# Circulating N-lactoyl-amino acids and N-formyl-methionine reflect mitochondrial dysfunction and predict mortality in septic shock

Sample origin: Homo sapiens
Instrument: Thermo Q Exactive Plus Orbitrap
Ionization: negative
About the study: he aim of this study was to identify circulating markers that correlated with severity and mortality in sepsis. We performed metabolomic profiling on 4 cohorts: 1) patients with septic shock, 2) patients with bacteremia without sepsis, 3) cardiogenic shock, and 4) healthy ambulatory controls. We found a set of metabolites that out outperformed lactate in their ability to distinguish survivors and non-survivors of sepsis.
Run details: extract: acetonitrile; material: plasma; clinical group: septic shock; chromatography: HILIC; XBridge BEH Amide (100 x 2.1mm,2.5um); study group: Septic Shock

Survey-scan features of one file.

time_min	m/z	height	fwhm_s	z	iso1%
2.52	248.165	2.5e5	13	1	24
2.52	533.322	1.3e5	13	-	-
2.52	452.278	1.3e5	17	-	-
2.52	367.140	8.0e4	27	-	-
2.52	84.020	6.1e4	8	-	-
2.54	236.093	7.5e5	22	-	-
2.54	484.283	7.4e5	15	1	28
2.54	251.013	7.2e5	27	1	15
2.54	465.322	5.8e5	24	1	31
2.54	319.140	4.3e5	25	-	-
2.54	90.019	4.0e5	4	-	-
2.54	749.363	3.5e5	17	-	-
2.54	348.102	2.9e5	26	1	22
2.54	207.060	2.7e5	25	-	-
2.54	207.023	2.1e5	28	-	-
2.54	145.051	2.0e5	16	-	-
2.54	143.003	1.7e5	26	-	-
2.54	127.008	1.5e5	26	-	-
2.54	77.159	1.4e5	5	-	-
2.54	117.055	1.3e5	4	-	-
2.54	469.226	1.3e5	12	-	-
2.54	448.003	1.2e5	7	-	-
2.54	96.970	1.0e5	15	-	-
2.54	448.368	6.5e4	11	-	-
2.54	213.086	4.7e4	18	-	-
2.54	123.056	3.9e4	18	-	-
2.56	599.261	6.2e5	12	1	31
2.56	488.125	6.0e5	19	-	-
2.56	445.279	5.3e5	20	-	-
2.56	327.096	4.9e5	17	-	-
2.56	97.041	4.5e5	66	-	-
2.56	277.051	3.3e5	29	1	12
2.56	545.146	2.9e5	16	-	-
2.56	218.031	2.7e5	18	-	-
2.56	267.075	2.6e5	8	-	-
2.56	287.612	2.3e5	8	-	-
2.56	209.046	1.9e5	15	-	-
2.56	112.079	1.6e5	39	-	-
2.56	762.256	1.6e5	15	1	49
2.56	965.469	1.4e5	19	-	-
2.56	415.198	1.3e5	35	-	-
2.56	201.113	1.1e5	27	-	-
2.56	448.358	1.1e5	14	-	-
2.56	482.194	8.6e4	7	-	-
2.56	284.070	7.1e4	9	-	-
2.56	199.007	6.7e4	33	-	-
2.56	118.051	4.7e4	6	-	-
2.58	167.028	5.9e5	29	-	-
2.58	103.004	4.4e5	18	-	-
2.58	244.970	3.9e5	10	-	-
2.58	233.057	3.6e5	29	-	-
2.58	179.056	2.5e5	15	-	-
2.58	327.017	2.0e5	15	-	-
2.58	325.019	1.7e5	15	-	-
2.58	230.049	1.6e5	12	-	-
2.58	202.108	1.6e5	19	-	-
2.58	469.171	1.5e5	19	-	-
2.58	305.161	1.3e5	16	-	-
2.58	344.157	1.2e5	16	-	-
2.58	117.929	1.2e5	12	-	-
2.58	311.169	1.1e5	10	-	-
2.58	325.184	1.1e5	12	-	-
2.58	77.270	1.0e5	6	-	-
2.58	732.363	8.4e4	29	-	-
2.58	963.596	6.8e4	15	-	-
2.58	471.242	6.2e4	26	-	-
2.58	112.329	4.5e4	12	-	-
2.60	232.028	5.6e5	15	-	-
2.60	201.103	5.3e5	26	-	-
2.60	716.389	4.8e5	34	1	52
2.60	512.269	3.8e5	12	-	-
2.60	510.253	3.2e5	13	1	36
2.60	232.976	2.7e5	10	-	-
2.60	127.999	2.3e5	18	-	-
2.60	283.191	2.2e5	27	-	-
2.60	411.669	2.0e5	10	2	50
2.60	74.025	1.7e5	13	-	-
2.60	189.113	1.7e5	28	-	-
2.60	591.354	1.7e5	23	1	46
2.60	233.062	1.2e5	12	-	-
2.60	199.088	1.2e5	31	-	-
2.60	116.035	1.2e5	27	-	-
2.60	275.095	9.2e4	9	-	-
2.60	383.128	8.6e4	12	-	-
2.60	594.203	7.7e4	10	-	-
2.60	487.284	7.5e4	15	-	-
2.60	177.060	7.1e4	7	-	-
2.60	81.011	6.9e4	33	-	-
2.60	114.936	6.8e4	9	-	-
2.60	286.211	6.8e4	14	-	-
2.60	75.034	6.8e4	9	-	-
2.60	409.034	6.2e4	15	-	-
2.60	273.171	5.8e4	15	-	-
2.60	593.369	5.8e4	11	-	-
2.60	198.077	5.3e4	8	-	-
2.60	265.147	4.9e4	11	-	-
2.60	139.051	4.2e4	10	-	-
2.62	281.070	1.0e6	13	1	14
2.62	116.929	5.7e5	17	-	-
2.62	116.050	5.5e5	17	-	-
